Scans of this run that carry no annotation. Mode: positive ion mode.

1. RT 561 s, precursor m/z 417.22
|mz|Relative intensity|
|---|---|
|81.0698|928|
|93.0695|498|
|95.0853|988|
|105.0696|541|
|107.0852|888|
|109.0646|460|
|109.1007|859|
|119.0848|907|
|121.1006|530|
|123.0797|866|
|131.0848|453|
|133.1007|535|
|135.0799|462|
|137.0958|465|
|147.1160|503|
|149.0959|573|
|151.0751|470|
|151.1114|512|
|159.0795|496|
|159.1161|527|
|161.0952|437|
|175.0739|428|
|175.1111|411|
|183.1163|524|
|187.1115|932|
|189.0902|450|
|203.1061|474|
|205.1218|417|
|229.1218|421|
|311.1622|445|
|339.1951|896|
|353.2091|571|
|357.2041|425|
|385.2002|892|
|399.2142|999|
|399.2567|537|

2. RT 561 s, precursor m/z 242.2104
|mz|Relative intensity|
|---|---|
|79.0542|28|
|81.0697|127|
|83.0854|63|
|86.0962|12|
|91.0539|32|
|93.0695|72|
|95.0852|204|
|97.0642|21|
|97.1009|45|
|100.0752|15|
|105.0695|27|
|107.0850|32|
|109.1008|137|
|111.0798|21|
|114.0910|15|
|119.0851|52|
|121.1006|23|
|123.1163|19|
|133.1005|78|
|135.1165|15|
|136.1114|12|
|137.0957|12|
|147.1163|47|
|149.1320|22|
|175.1475|123|
|192.1742|37|
|193.1575|53|
|210.1844|258|
|225.1842|96|
|242.2105|999|

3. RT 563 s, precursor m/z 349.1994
|mz|Relative intensity|
|---|---|
|81.0697|153|
|93.0696|145|
|95.0852|216|
|107.0853|262|
|109.1008|185|
|119.0852|187|
|121.1006|211|
|123.0798|217|
|133.1006|203|
|135.0798|148|
|135.1165|147|
|145.1005|195|
|149.0963|143|
|159.1165|149|
|161.0957|150|
|173.1319|159|
|215.1060|201|
|215.1426|139|
|239.1053|136|
|243.1371|178|
|243.1736|149|
|257.1527|214|
|271.1321|150|
|271.1675|279|
|275.1263|389|
|275.1620|157|
|285.1827|162|
|289.1406|175|
|289.1785|334|
|299.1624|179|
|303.1939|165|
|317.1344|143|
|317.1724|401|
|317.2103|144|
|331.1883|341|
|349.1978|999|

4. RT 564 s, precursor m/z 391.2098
|mz|Relative intensity|
|---|---|
|81.0697|151|
|95.0852|195|
|105.0695|67|
|107.0850|149|
|109.1010|161|
|119.0851|80|
|121.1005|181|
|123.0799|180|
|123.1161|123|
|133.1006|131|
|135.0800|141|
|135.1165|73|
|145.1008|146|
|147.1165|76|
|149.0228|651|
|149.0955|150|
|159.0796|74|
|163.1109|73|
|171.1167|165|
|174.1277|74|
|189.1270|68|
|203.1055|75|
|281.1522|128|
|285.1473|112|
|313.1784|199|
|313.2151|124|
|317.1728|68|
|327.1954|70|
|331.1889|192|
|341.1737|120|
|355.2279|75|
|359.1809|179|
|359.2208|274|
|373.1980|224|
|373.2375|198|
|391.2094|999|

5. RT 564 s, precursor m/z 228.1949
|mz|Relative intensity|
|---|---|
|81.0697|388|
|83.0854|387|
|85.0645|46|
|91.0541|68|
|93.0695|121|
|95.0852|999|
|97.0643|99|
|97.1009|222|
|105.0695|30|
|107.0852|75|
|109.1008|613|
|111.0802|95|
|119.0853|199|
|121.1007|70|
|123.0799|49|
|123.1163|96|
|133.1007|228|
|135.1166|61|
|137.0956|97|
|147.1163|103|
|149.1320|84|
|151.1477|99|
|163.9647|58|
|175.1476|678|
|193.1579|322|
|211.1686|92|
|228.1954|163|

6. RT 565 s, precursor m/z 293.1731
|mz|Relative intensity|
|---|---|
|81.0700|60|
|93.0698|51|
|95.0852|90|
|107.0855|55|
|109.1013|57|
|119.0851|95|
|121.1007|88|
|123.0805|53|
|133.1003|74|
|145.1011|63|
|147.1161|88|
|159.1160|72|
|163.0751|51|
|165.0911|50|
|173.0957|66|
|173.1313|97|
|177.0911|55|
|187.1476|111|
|189.1637|53|
|191.0702|52|
|193.0851|71|
|201.0912|69|
|201.1259|75|
|203.1064|62|
|215.1421|161|
|219.1381|58|
|229.1941|98|
|233.1189|73|
|233.1527|999|
|243.1379|100|
|247.1684|64|
|261.1152|48|
|261.1473|782|
|275.1638|72|
|275.2003|61|
|293.1736|339|

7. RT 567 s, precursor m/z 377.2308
|mz|Relative intensity|
|---|---|
|81.0696|190|
|93.0696|205|
|95.0852|271|
|107.0851|293|
|109.0645|186|
|113.0593|236|
|115.0753|176|
|119.0850|288|
|121.1007|180|
|123.0798|178|
|133.1010|164|
|135.0803|197|
|145.1008|213|
|147.1165|193|
|157.1004|113|
|161.0958|177|
|161.1319|182|
|165.0904|112|
|173.1319|181|
|183.1161|182|
|215.1426|208|
|229.1207|193|
|233.1527|275|
|257.1526|174|
|285.1470|204|
|299.1629|322|
|299.1977|212|
|309.1840|111|
|327.1574|181|
|327.1945|199|
|341.2088|112|
|345.1671|316|
|345.2052|739|
|359.1837|244|
|359.2207|485|
|377.2312|999|

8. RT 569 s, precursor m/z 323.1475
|mz|Relative intensity|
|---|---|
|115.0749|39|
|119.0849|38|
|143.0849|69|
|161.0954|49|
|171.0794|76|
|175.0748|50|
|175.1112|42|
|181.0849|60|
|183.0648|57|
|185.0955|40|
|189.0538|75|
|189.0899|133|
|195.1007|97|
|197.0800|183|
|199.0745|298|
|203.0691|43|
|203.1059|116|
|211.0592|218|
|213.0902|76|
|217.0852|489|
|221.0802|110|
|227.0694|217|
|231.1008|646|
|231.1340|49|
|235.0950|126|
|241.0850|94|
|245.1159|107|
|245.1535|41|
|247.0952|67|
|249.1109|135|
|259.0953|492|
|263.1267|312|
|273.1113|117|
|291.1214|999|
|291.1569|55|
|305.1366|62|

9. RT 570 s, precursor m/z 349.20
|mz|Relative intensity|
|---|---|
|93.0696|161|
|95.0850|245|
|107.0851|230|
|109.1008|223|
|119.0854|163|
|121.1008|199|
|123.0799|190|
|133.1004|182|
|135.0800|211|
|135.1161|132|
|145.1008|132|
|147.1165|178|
|157.1011|126|
|159.1162|213|
|161.0957|139|
|171.1162|146|
|175.1118|147|
|197.1317|138|
|211.1480|162|
|229.1581|146|
|243.1368|159|
|253.1584|166|
|257.1523|182|
|271.1678|361|
|275.1631|142|
|289.1427|130|
|289.1784|331|
|299.1619|305|
|299.1968|93|
|313.1786|135|
|317.1363|167|
|317.1723|447|
|317.2102|137|
|331.1884|308|
|331.2240|178|
|349.1976|999|

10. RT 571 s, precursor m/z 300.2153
|mz|Relative intensity|
|---|---|
|81.0698|287|
|93.0696|314|
|95.0851|732|
|97.1009|95|
|105.0331|999|
|107.0848|385|
|109.1009|335|
|111.0804|179|
|119.0853|115|
|121.1009|630|
|135.1165|292|
|153.0904|395|
|161.1316|90|
|163.1473|117|
|173.1319|337|
|177.1633|721|
|187.1478|410|
|191.1415|120|
|195.1735|252|
|201.1483|109|
|205.1578|325|
|209.1519|184|
|214.1791|90|
|215.1421|182|
|223.1337|89|
|223.1686|340|
|233.1527|494|
|237.1848|183|
|240.1927|93|
|247.1690|276|
|251.1624|504|
|256.2259|101|
|265.1786|348|
|265.2144|210|
|273.2055|217|
|283.1887|229|

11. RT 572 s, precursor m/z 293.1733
|mz|Relative intensity|
|---|---|
|81.0697|226|
|95.0852|255|
|101.0593|363|
|105.0695|151|
|107.0852|213|
|109.1010|230|
|121.1007|242|
|123.0799|201|
|129.0544|283|
|131.0849|175|
|133.1004|181|
|135.1164|163|
|137.0956|149|
|145.1007|164|
|147.1162|150|
|149.0955|183|
|159.0798|171|
|159.1165|254|
|173.0954|175|
|173.1319|374|
|187.1474|190|
|191.1061|239|
|191.1424|157|
|201.0906|162|
|201.1269|274|
|215.1420|367|
|219.1006|159|
|219.1378|232|
|233.1527|999|
|243.1370|231|
|247.1678|195|
|261.1472|813|
|261.1840|178|
|275.1629|265|
|275.1989|189|
|293.1733|894|

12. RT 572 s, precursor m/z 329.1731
|mz|Relative intensity|
|---|---|
|81.0697|131|
|83.0852|63|
|93.0696|51|
|95.0852|130|
|98.9839|61|
|105.0695|104|
|107.0850|61|
|109.1005|53|
|119.0849|68|
|121.1008|146|
|123.0801|60|
|133.1008|65|
|145.1003|51|
|157.1004|58|
|159.1162|58|
|169.1000|51|
|183.1157|331|
|208.1687|128|
|209.0955|54|
|209.1316|244|
|211.1107|108|
|237.1260|118|
|239.1051|219|
|241.1219|64|
|251.1420|120|
|255.1367|204|
|269.1169|165|
|269.1520|323|
|283.1669|58|
|297.1122|118|
|297.1466|598|
|297.1802|53|
|311.1273|103|
|311.1619|287|
|311.1982|155|
|329.1722|999|

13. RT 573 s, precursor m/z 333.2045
|mz|Relative intensity|
|---|---|
|81.0699|149|
|95.0851|300|
|105.0698|145|
|107.0849|276|
|109.1008|220|
|119.0852|223|
|121.1006|308|
|133.1008|162|
|135.1165|246|
|136.1197|171|
|145.1005|214|
|147.0800|153|
|159.1163|158|
|161.0959|154|
|171.1159|159|
|175.1113|181|
|185.1322|141|
|189.0906|152|
|189.1271|159|
|199.1110|144|
|213.1271|256|
|241.1212|189|
|255.1366|208|
|255.1732|199|
|269.1888|290|
|273.1104|140|
|273.1471|291|
|273.1827|256|
|283.1682|225|
|287.1994|232|
|297.1834|197|
|301.1418|256|
|301.1782|374|
|315.1563|239|
|315.1941|513|
|333.2041|999|

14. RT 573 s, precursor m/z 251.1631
|mz|Relative intensity|
|---|---|
|131.0849|70|
|145.1006|97|
|173.1318|444|
|177.0902|31|
|191.1423|215|
|219.1372|999|
|233.1532|32|
|251.1634|82|

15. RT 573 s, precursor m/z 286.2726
|mz|Relative intensity|
|---|---|
|86.0598|53|
|100.0753|124|
|268.2622|999|
|286.2738|251|

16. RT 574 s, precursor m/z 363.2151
|mz|Relative intensity|
|---|---|
|81.0697|149|
|93.0695|165|
|95.0852|204|
|105.0693|151|
|107.0852|190|
|109.0646|163|
|109.1007|155|
|119.0846|233|
|121.0644|146|
|121.1006|142|
|123.0796|133|
|133.1008|154|
|135.0800|142|
|135.1161|157|
|137.0955|131|
|147.1163|215|
|151.1116|137|
|159.1162|205|
|161.0957|182|
|163.1109|144|
|183.1159|133|
|201.1266|145|
|229.1212|160|
|243.1377|139|
|271.1676|161|
|285.1832|323|
|289.1774|131|
|295.1672|164|
|299.1997|143|
|303.1934|135|
|313.1411|139|
|313.1776|245|
|327.1944|150|
|331.1891|302|
|345.2047|494|
|363.2136|999|

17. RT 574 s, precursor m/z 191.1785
|mz|Relative intensity|
|---|---|
|79.0541|61|
|83.0853|161|
|91.0539|123|
|93.0695|243|
|95.0851|46|
|105.0694|109|
|107.0851|496|
|109.1008|40|
|119.0850|301|
|120.0929|59|
|121.1007|330|
|133.1006|76|
|135.1162|999|
|137.0955|34|
|149.1319|107|
|191.1785|193|

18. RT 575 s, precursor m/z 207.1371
|mz|Relative intensity|
|---|---|
|81.0698|39|
|95.0852|35|
|109.0644|36|
|109.1007|61|
|119.0851|34|
|123.0799|59|
|133.1007|40|
|137.0957|62|
|147.1163|44|
|161.1321|45|
|165.1264|134|
|179.1423|999|
|207.1372|514|

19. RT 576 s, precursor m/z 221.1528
|mz|Relative intensity|
|---|---|
|81.0697|18|
|85.0281|23|
|91.0540|16|
|93.0696|10|
|95.0850|23|
|105.0694|38|
|107.0849|31|
|109.1006|25|
|119.0850|91|
|120.0521|18|
|121.1006|36|
|123.0799|22|
|123.1163|19|
|133.1006|129|
|135.1163|11|
|145.1003|21|
|147.0798|22|
|147.1161|40|
|151.0749|67|
|159.1166|11|
|161.0956|40|
|161.1318|332|
|163.1114|25|
|165.0902|26|
|175.1476|58|
|179.1055|19|
|179.1423|40|
|185.1315|26|
|193.1579|20|
|203.1056|11|
|203.1422|49|
|203.1783|24|
|221.1528|999|

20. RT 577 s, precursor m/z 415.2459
|mz|Relative intensity|
|---|---|
|93.0695|100|
|95.0852|240|
|105.0697|102|
|107.0850|254|
|109.0644|195|
|109.1007|220|
|119.0851|281|
|121.0639|124|
|121.1007|196|
|123.0800|175|
|131.0848|91|
|133.1007|216|
|135.0797|210|
|137.0958|178|
|145.1009|163|
|147.0801|97|
|149.0953|171|
|151.1116|96|
|159.0798|92|
|159.1159|96|
|161.0955|207|
|163.1110|90|
|165.0902|97|
|173.0959|169|
|185.0959|93|
|187.1113|206|
|201.1270|89|
|225.1262|245|
|227.1061|90|
|319.1673|89|
|351.2318|226|
|361.2153|189|
|379.2262|381|
|383.1829|96|
|397.2357|749|
|415.2471|999|

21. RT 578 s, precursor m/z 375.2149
|mz|Relative intensity|
|---|---|
|81.0697|169|
|95.0850|171|
|107.0852|215|
|109.1006|135|
|119.0849|139|
|121.1005|144|
|135.0799|126|
|135.1163|69|
|149.0952|68|
|159.1166|151|
|161.0956|131|
|163.1112|116|
|175.1111|70|
|193.0843|68|
|199.1105|102|
|201.1267|68|
|213.1272|69|
|240.2312|123|
|255.1362|69|
|283.1675|144|
|297.1469|111|
|297.1833|174|
|311.1293|75|
|311.1629|67|
|315.1579|101|
|315.1947|124|
|325.1414|112|
|325.1788|144|
|329.2101|71|
|339.1935|111|
|343.1519|101|
|343.1884|308|
|357.0661|120|
|357.2042|254|
|357.2419|117|
|375.2138|999|

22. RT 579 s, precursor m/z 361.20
|mz|Relative intensity|
|---|---|
|81.0696|43|
|95.0851|63|
|99.0436|46|
|107.0852|75|
|109.0642|44|
|109.1007|57|
|115.0750|83|
|119.0850|47|
|121.1004|60|
|123.1162|46|
|133.1004|45|
|135.0797|44|
|135.1158|39|
|147.1159|52|
|157.1001|49|
|159.1162|47|
|163.1472|41|
|171.1156|51|
|173.1313|39|
|187.1113|39|
|217.1217|256|
|241.1212|56|
|241.1581|40|
|255.1720|40|
|259.1674|46|
|269.1520|83|
|283.1671|129|
|287.1627|999|
|301.1773|81|
|311.1621|110|
|329.1382|45|
|329.1732|586|
|329.2096|42|
|343.1882|105|
|343.2256|77|
|361.1977|764|

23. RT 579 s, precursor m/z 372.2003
|mz|Relative intensity|
|---|---|
|119.0851|106|
|147.0798|110|
|149.0591|92|
|177.0903|999|

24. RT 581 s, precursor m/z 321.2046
|mz|Relative intensity|
|---|---|
|81.0698|392|
|95.0852|566|
|107.0850|614|
|109.1009|428|
|119.0850|527|
|121.1007|551|
|123.1160|300|
|133.1008|686|
|135.0797|260|
|135.1161|250|
|137.0954|243|
|145.1001|399|
|147.1161|369|
|151.1112|246|
|159.1157|358|
|173.1322|396|
|175.1110|263|
|185.1320|283|
|187.1109|255|
|187.1472|405|
|201.1264|313|
|219.1734|402|
|229.1578|390|
|243.1731|358|
|245.1536|497|
|247.1678|339|
|261.1473|240|
|261.1839|411|
|271.1675|458|
|275.1990|253|
|285.1839|423|
|289.1421|341|
|289.1783|788|
|303.1936|745|
|303.2301|255|
|321.2039|999|

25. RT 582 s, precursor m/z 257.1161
|mz|Relative intensity|
|---|---|
|105.0331|999|
|229.1215|113|
|240.0958|55|
|257.1176|172|

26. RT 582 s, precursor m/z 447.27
|mz|Relative intensity|
|---|---|
|81.0696|317|
|93.0696|753|
|95.0852|759|
|107.0850|966|
|109.0649|511|
|109.1009|315|
|119.0850|617|
|121.0638|475|
|121.1008|327|
|123.0802|311|
|125.0591|304|
|133.1008|934|
|135.0801|277|
|135.1164|270|
|139.0748|300|
|145.1010|381|
|147.0797|294|
|149.0960|621|
|157.1003|286|
|159.1163|634|
|175.1107|565|
|183.1159|310|
|197.1329|324|
|201.1266|282|
|205.1219|377|
|213.1270|278|
|215.1425|274|
|239.1428|298|
|337.2154|292|
|355.1892|354|
|365.2102|675|
|369.2421|274|
|397.2369|332|
|415.2471|999|
|429.2218|358|
|430.2256|291|

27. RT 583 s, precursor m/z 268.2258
|mz|Relative intensity|
|---|---|
|79.0541|111|
|81.0697|906|
|83.0853|169|
|91.0538|77|
|93.0695|209|
|95.0851|999|
|97.0643|35|
|97.1008|134|
|105.0696|39|
|107.0851|150|
|109.1007|793|
|111.0798|41|
|119.0850|83|
|121.1006|353|
|123.1162|453|
|131.0851|40|
|133.1006|170|
|135.1162|256|
|137.0954|44|
|137.1319|60|
|145.1009|41|
|147.1161|49|
|149.1319|144|
|151.1111|61|
|159.1163|48|
|173.1319|42|
|177.1269|32|
|195.1371|33|
|195.1737|32|
|205.1941|125|
|215.1786|141|
|233.1889|101|
|250.2153|31|
|251.1993|425|
|268.2260|230|

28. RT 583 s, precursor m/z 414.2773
|mz|Relative intensity|
|---|---|
|83.0853|32|
|100.1116|327|
|105.0694|88|
|209.1318|42|
|237.1264|961|
|315.1724|999|
|379.2241|53|
|414.2773|135|

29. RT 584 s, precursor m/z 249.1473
|mz|Relative intensity|
|---|---|
|81.0697|49|
|85.0646|999|
|95.0851|68|
|105.0695|30|
|107.0486|73|
|107.0852|77|
|109.1008|50|
|119.0850|112|
|121.1007|82|
|133.1006|104|
|135.0800|257|
|147.0797|32|
|147.1161|56|
|149.0591|212|
|157.1008|53|
|161.0950|50|
|161.1320|51|
|171.1158|64|
|175.1111|255|
|175.1472|117|
|179.0697|72|
|189.0901|68|
|189.1266|180|
|189.1629|80|
|203.1422|71|
|217.1219|75|
|231.1372|275|
|249.1476|365|

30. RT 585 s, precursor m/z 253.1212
|mz|Relative intensity|
|---|---|
|105.0331|61|
|175.0746|927|
|207.0795|116|
|220.0878|42|
|235.1108|999|
|253.1211|697|

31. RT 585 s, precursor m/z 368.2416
|mz|Relative intensity|
|---|---|
|93.0697|131|
|95.0851|189|
|107.0850|200|
|109.1009|187|
|119.0853|166|
|121.1005|199|
|123.0798|71|
|133.1004|144|
|149.0954|75|
|159.1162|71|
|187.1474|137|
|199.1107|74|
|213.1631|301|
|227.1788|164|
|231.1737|389|
|249.1475|353|
|255.1735|376|
|259.1684|145|
|263.1991|746|
|273.1834|867|
|277.1783|279|
|283.1676|169|
|287.1986|204|
|291.1620|79|
|291.1936|999|
|301.1785|396|
|305.2094|954|
|315.1936|173|
|319.1513|129|
|319.1888|416|
|333.2043|556|
|333.2394|71|
|337.2003|207|
|351.1768|77|
|351.2144|674|
|368.2437|92|

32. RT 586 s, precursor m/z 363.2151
|mz|Relative intensity|
|---|---|
|81.0697|169|
|95.0851|231|
|107.0847|288|
|109.1010|166|
|119.0851|154|
|121.0642|153|
|121.1006|193|
|123.0799|152|
|133.1006|161|
|135.1163|137|
|137.0953|151|
|145.1005|129|
|147.1163|143|
|149.0593|229|
|159.1166|250|
|161.0955|177|
|171.1162|141|
|173.1320|177|
|175.1106|183|
|187.1110|148|
|191.0695|999|
|229.1216|147|
|253.1583|157|
|267.1729|193|
|271.1671|214|
|285.1469|158|
|285.1832|252|
|299.1988|145|
|303.1563|130|
|303.1932|190|
|313.1774|242|
|327.1945|85|
|331.1886|419|
|345.2042|272|
|345.2412|154|
|363.2137|922|

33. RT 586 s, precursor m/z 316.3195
|mz|Relative intensity|
|---|---|
|85.1009|38|
|88.0754|104|
|102.0910|10|
|106.0858|260|
|275.1025|11|
|316.3195|999|

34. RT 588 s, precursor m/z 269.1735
|mz|Relative intensity|
|---|---|
|81.0697|111|
|95.0852|135|
|107.0850|114|
|109.1008|262|
|111.0800|35|
|115.0383|37|
|119.0850|72|
|121.1006|96|
|123.1161|37|
|131.0849|69|
|133.1006|74|
|135.0795|173|
|135.1158|39|
|137.0950|84|
|139.0748|131|
|149.1318|209|
|151.1111|40|
|151.1474|118|
|167.1060|108|
|167.1425|91|
|173.1321|107|
|175.1477|36|
|177.1270|41|
|183.1008|90|
|187.1800|156|
|191.1420|180|
|193.1576|89|
|195.1372|999|
|209.0954|37|
|209.1531|74|
|219.1369|90|
|223.1675|124|
|237.1470|149|
|251.1630|42|
|251.1998|60|
|269.1754|102|

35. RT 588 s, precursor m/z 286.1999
|mz|Relative intensity|
|---|---|
|81.0697|67|
|95.0850|88|
|107.0851|93|
|109.1008|97|
|135.0797|117|
|139.0749|34|
|149.1323|168|
|151.1475|30|
|153.0903|72|
|163.1477|69|
|167.1057|174|
|173.1317|124|
|191.1420|251|
|193.1579|57|
|195.1369|651|
|209.1525|89|
|219.1364|96|
|223.1684|999|
|233.1520|53|
|237.1478|137|
|251.1632|86|
|255.1583|86|
|269.1735|712|

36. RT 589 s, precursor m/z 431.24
|mz|Relative intensity|
|---|---|
|81.0697|263|
|93.0694|117|
|95.0851|199|
|105.0696|101|
|107.0850|278|
|109.1008|222|
|111.0800|118|
|119.0853|252|
|121.0642|85|
|121.1004|220|
|123.0800|111|
|123.1164|101|
|131.0849|186|
|133.1007|312|
|135.0795|235|
|135.1162|96|
|137.0954|91|
|145.1003|174|
|147.1164|102|
|149.0956|196|
|159.1159|268|
|161.0953|108|
|163.1111|83|
|165.0905|102|
|171.1160|196|
|177.0898|83|
|189.1262|86|
|191.1061|85|
|199.1472|83|
|201.1262|102|
|217.1221|86|
|353.2112|174|
|399.2139|197|
|413.2279|92|
|413.2718|91|
|431.2426|999|

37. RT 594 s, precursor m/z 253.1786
|mz|Relative intensity|
|---|---|
|95.0488|34|
|97.0280|79|
|123.0435|83|
|141.0539|463|
|151.1112|32|
|175.1474|33|
|179.1059|180|
|197.1163|999|
|221.1527|32|
|253.1786|154|

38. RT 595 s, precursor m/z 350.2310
|mz|Relative intensity|
|---|---|
|81.0696|206|
|93.0696|59|
|95.0852|265|
|105.0688|61|
|107.0853|80|
|109.1007|189|
|111.0799|72|
|121.1005|100|
|123.1162|101|
|135.1167|65|
|159.1158|82|
|161.0958|66|
|163.1113|74|
|175.1105|68|
|185.1308|74|
|195.1194|70|
|205.1210|76|
|205.1575|61|
|213.1259|63|
|231.1742|60|
|255.1367|61|
|255.1723|77|
|258.1562|62|
|269.1884|203|
|271.2037|63|
|273.1464|77|
|273.1839|67|
|287.1988|277|
|297.1834|205|
|301.1421|65|
|301.1771|78|
|315.1939|999|
|318.1753|77|
|318.2085|60|
|333.1685|126|
|333.2045|400|

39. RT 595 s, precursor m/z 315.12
|mz|Relative intensity|
|---|---|
|105.0331|206|
|149.0592|999|
|255.1370|32|
|297.1832|36|

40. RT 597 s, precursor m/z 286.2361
|mz|Relative intensity|
|---|---|
|81.0696|69|
|83.0852|41|
|93.0694|31|
|95.0851|126|
|97.1007|39|
|107.0850|38|
|109.1007|100|
|121.1006|88|
|135.1161|98|
|138.1270|39|
|149.1318|31|
|152.1427|51|
|166.1582|33|
|191.1784|125|
|201.1627|39|
|208.2050|160|
|209.1890|82|
|226.2153|36|
|236.1997|64|
|254.2101|999|

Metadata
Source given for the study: environmental samples
MS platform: Q Exactive
Study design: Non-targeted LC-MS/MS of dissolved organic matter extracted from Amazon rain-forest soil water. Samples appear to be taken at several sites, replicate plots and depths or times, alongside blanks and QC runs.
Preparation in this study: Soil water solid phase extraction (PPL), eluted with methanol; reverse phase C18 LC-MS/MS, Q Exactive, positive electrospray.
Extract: solid phase extraction (PPL), methanol
Material: soil dissolved organic matter
Method: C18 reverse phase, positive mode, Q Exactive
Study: Soil DOM
Accession: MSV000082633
